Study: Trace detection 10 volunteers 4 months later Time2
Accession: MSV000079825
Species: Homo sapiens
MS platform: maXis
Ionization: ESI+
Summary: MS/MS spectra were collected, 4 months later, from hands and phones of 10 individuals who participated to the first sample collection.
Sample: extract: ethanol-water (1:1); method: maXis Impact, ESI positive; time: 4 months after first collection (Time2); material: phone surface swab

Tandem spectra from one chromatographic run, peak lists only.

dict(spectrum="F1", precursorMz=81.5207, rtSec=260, mz_values=[79.017], intensity_values=[100])

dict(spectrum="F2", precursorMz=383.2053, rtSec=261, mz_values=[383.203,381.209,323.657,191.092,345.244,171.117,275.197,121.097,151.083,211.087,311.155,123.041,225.090,329.171,149.064,278.087,341.174,269.104,341.100,202.083,183.135,139.115,265.142,210.186,243.061,245.094,255.064,303.178], intensity_values=[100,18,11,9,8,8,8,7,7,7,7,7,7,7,7,7,7,7,7,7,6,6,6,6,6,6,6,6])

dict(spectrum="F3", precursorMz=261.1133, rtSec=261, mz_values=[261.112,213.110,153.110,243.175,133.074,164.986,239.062,240.060,156.077,173.075,251.065,143.108,228.128,199.151,209.108,252.841,153.132,194.031,158.997,199.174,258.864,242.143,189.985,242.084,253.176,183.192,210.122], intensity_values=[100,58,56,55,52,51,51,51,50,46,46,44,38,37,36,36,35,34,33,29,26,22,21,21,21,19,17])

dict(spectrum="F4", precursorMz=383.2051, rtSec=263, mz_values=[383.206,381.221,233.121,337.158,381.195,241.088,245.107,358.738,159.105,250.155,356.018,263.130,354.667,123.045,280.179,166.168,189.067,367.108,205.093,339.925,151.109,178.109,342.104,121.093,321.166,329.227,367.193,163.076], intensity_values=[100,29,27,27,20,18,17,16,15,15,15,15,14,14,14,14,14,13,13,13,12,12,12,12,12,12,12,12])

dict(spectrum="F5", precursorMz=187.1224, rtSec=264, mz_values=[187.121,95.054,126.102,121.112,161.071,95.085,171.101,164.058,169.141,144.041,169.087,100.969,114.950,165.945,163.118,125.093,145.926,146.047], intensity_values=[100,30,27,27,27,26,26,25,25,24,22,20,19,18,15,12,12,7])

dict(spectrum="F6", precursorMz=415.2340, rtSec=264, mz_values=[415.231,227.132,125.095,171.102,228.136,343.224,263.136,97.100,207.104,303.164,363.218,191.069,327.171,97.114,255.245,318.212,183.108,193.042,163.065,217.135,327.204,397.165,177.123,267.116,398.234,211.078,212.120,245.131], intensity_values=[100,44,37,28,18,18,17,17,13,11,11,11,11,10,10,10,10,10,10,10,10,10,10,10,10,10,9,9])

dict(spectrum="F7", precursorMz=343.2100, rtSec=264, mz_values=[343.211,150.060,267.158,179.064,168.109,201.161,305.160,283.268,248.085,271.115,149.103,97.067,145.101,293.110,141.092,105.071,133.049,163.075,137.059,314.129,328.239,209.114,221.053,221.151,287.117,161.132,195.102,191.103], intensity_values=[100,34,33,33,32,32,32,31,30,30,29,29,29,29,28,27,27,27,26,26,26,25,25,25,25,24,24,23])

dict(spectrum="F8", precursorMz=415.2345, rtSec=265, mz_values=[415.234,227.131,171.100,177.057,125.096,189.115,228.132,97.099,333.185,285.050,413.262,229.899,151.075,397.161,123.056,133.097,167.066,253.138,309.945,139.087,149.093,245.144,241.023,303.102,237.063,195.072,312.160,412.723], intensity_values=[100,21,20,12,11,10,9,8,7,7,7,6,6,6,6,6,6,6,6,6,6,6,6,6,6,6,6,6])

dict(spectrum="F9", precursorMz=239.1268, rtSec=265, mz_values=[239.126,210.079,223.098,219.116,144.986,163.068,199.036,181.126,213.052,225.998,232.079,170.093,176.118,158.997,109.060,195.130,125.056,139.992,167.100,208.941,183.976,85.102], intensity_values=[100,14,14,13,13,12,12,11,11,11,11,10,10,10,10,10,10,9,7,7,4,3])

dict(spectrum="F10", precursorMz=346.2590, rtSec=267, mz_values=[327.177,84.086,188.086,242.081,271.233,193.119,76.043,113.057,139.118,169.160,235.210,211.073,338.137,171.101,218.092,327.237,95.089,129.049,191.133,328.257,329.248,169.015,217.108,255.210,149.093,247.173,305.136,195.133], intensity_values=[100,91,91,91,91,88,85,85,85,85,85,82,82,80,80,79,77,77,77,77,77,74,73,73,71,71,68,67])

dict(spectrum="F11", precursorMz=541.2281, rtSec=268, mz_values=[541.227,369.151,173.079,111.045,345.151,395.170,498.482,178.055,177.053,507.508,503.295,413.209,109.064,277.139,442.205,119.088,413.174,372.244,538.337,155.075,221.077,227.191,288.062,370.163,301.213,149.061,502.108,191.138], intensity_values=[100,16,6,6,5,5,5,4,4,4,4,3,3,3,3,3,3,3,3,3,3,3,3,3,2,2,2,2])

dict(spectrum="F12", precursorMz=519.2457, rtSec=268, mz_values=[173.082,373.186,501.241,519.251,155.071,129.053,516.273,517.271,517.306,201.115,174.080,449.281,324.173,245.138,323.126,143.071,221.120,102.068,392.195,107.086,124.085,307.173,111.047,175.083,265.161,169.087,237.094,265.051], intensity_values=[100,65,32,21,20,18,17,16,15,15,14,11,10,9,9,9,9,9,9,9,9,9,8,8,8,8,8,8])
